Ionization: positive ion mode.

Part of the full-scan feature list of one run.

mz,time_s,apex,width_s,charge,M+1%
565.291,480,1.1e1,5,-,-
100.010,481,1.0e1,6,-,-
182.983,483,3.6e1,17,-,-
149.956,483,1.0e1,7,-,-
112.518,484,1.4e1,5,-,-
185.981,484,1.4e1,8,-,-
112.959,484,1.7e1,8,-,-
139.988,485,2.1e1,8,-,-
184.981,485,1.5e1,6,-,-
158.004,485,1.3e1,6,-,-
187.952,485,7.1e0,4,-,-
169.981,486,1.7e1,5,-,-
114.966,486,1.5e1,7,-,-
114.972,487,1.3e1,4,-,-
241.882,487,2.3e1,6,-,-
169.978,488,2.3e1,5,-,-
303.881,488,1.1e1,5,-,-
171.994,489,1.8e1,5,-,-
112.519,489,1.1e1,4,-,-
169.974,489,2.2e1,12,-,-
142.991,490,6.9e0,4,-,-
201.005,490,2.9e1,9,-,-
149.955,490,7.1e0,7,-,-
117.957,491,1.8e1,8,-,-
110.519,491,7.1e0,7,-,-
201.010,491,2.2e1,7,-,-
113.012,491,1.0e1,6,-,-
241.887,493,2.6e1,5,-,-
111.519,493,2.3e1,14,-,-
111.984,493,3.2e1,7,-,-
100.009,493,9.8e0,5,-,-
102.093,494,2.0e1,9,-,-
159.966,494,1.5e1,4,-,-
114.971,494,1.3e1,5,-,-
142.961,494,9.1e0,2,-,-
145.930,494,1.6e1,5,-,-
143.964,494,1.6e1,5,-,-
303.882,494,1.6e1,6,-,-
111.981,495,3.4e1,9,-,-
158.005,495,1.2e1,3,-,-
125.963,495,7.1e0,4,-,-
112.955,497,1.5e1,6,-,-
211.164,498,8.1e0,5,-,-
186.962,498,4.8e1,7,-,-
184.986,499,1.4e1,6,-,-
223.995,499,8.1e0,4,-,-
155.001,500,3.6e1,6,-,-
159.962,500,2.0e1,7,-,-
145.935,500,1.5e1,3,-,-
241.881,501,2.7e1,5,-,-
165.976,501,1.0e1,4,-,-
113.014,501,8.2e0,6,-,-
208.948,501,6.2e0,6,-,-
143.961,502,1.8e1,4,-,-
110.522,502,7.1e0,7,-,-
102.091,502,2.3e1,6,-,-
149.955,502,1.2e1,5,-,-
101.065,502,7.1e0,6,-,-
158.151,502,6.9e0,4,-,-
182.981,504,3.4e1,14,-,-
112.517,504,1.0e1,9,-,-
236.931,505,7.4e0,6,-,-
201.003,505,2.3e1,4,-,-
153.008,505,6.1e0,3,-,-
154.996,506,3.3e1,19,-,-
169.977,506,1.9e1,8,-,-
184.981,506,1.9e1,14,-,-
127.962,506,8.1e0,4,-,-
142.961,507,1.2e1,7,-,-
145.931,508,1.4e1,7,-,-
140.995,508,1.4e1,6,-,-
111.517,508,1.5e1,6,-,-
201.007,509,2.8e1,11,-,-
112.514,509,8.1e0,10,-,-
241.885,510,2.1e1,4,-,-
171.996,511,1.5e1,7,-,-
142.958,511,9.1e0,4,-,-
115.965,512,3.0e1,22,-,-
130.004,512,8.1e0,4,-,-
182.986,513,2.6e1,6,-,-
169.982,513,1.6e1,4,-,-
145.955,513,1.2e1,4,-,-
111.982,514,2.5e1,12,-,-
139.018,514,9.1e0,3,-,-
157.996,515,1.3e1,6,-,-
242.882,515,1.0e1,5,-,-
147.966,515,1.0e1,5,-,-
182.982,516,3.2e1,8,-,-
149.951,516,1.3e1,5,-,-
145.930,518,1.8e1,10,-,-
243.884,518,1.1e1,5,-,-
100.009,518,8.1e0,3,-,-
101.069,518,7.1e0,4,-,-
303.884,519,1.7e1,8,-,-
258.881,520,1.6e1,4,-,-
111.517,520,2.0e1,6,-,-
114.962,520,9.1e0,4,-,-
241.882,521,2.7e1,5,-,-
111.985,521,2.5e1,6,-,-
111.980,522,2.4e1,3,-,-
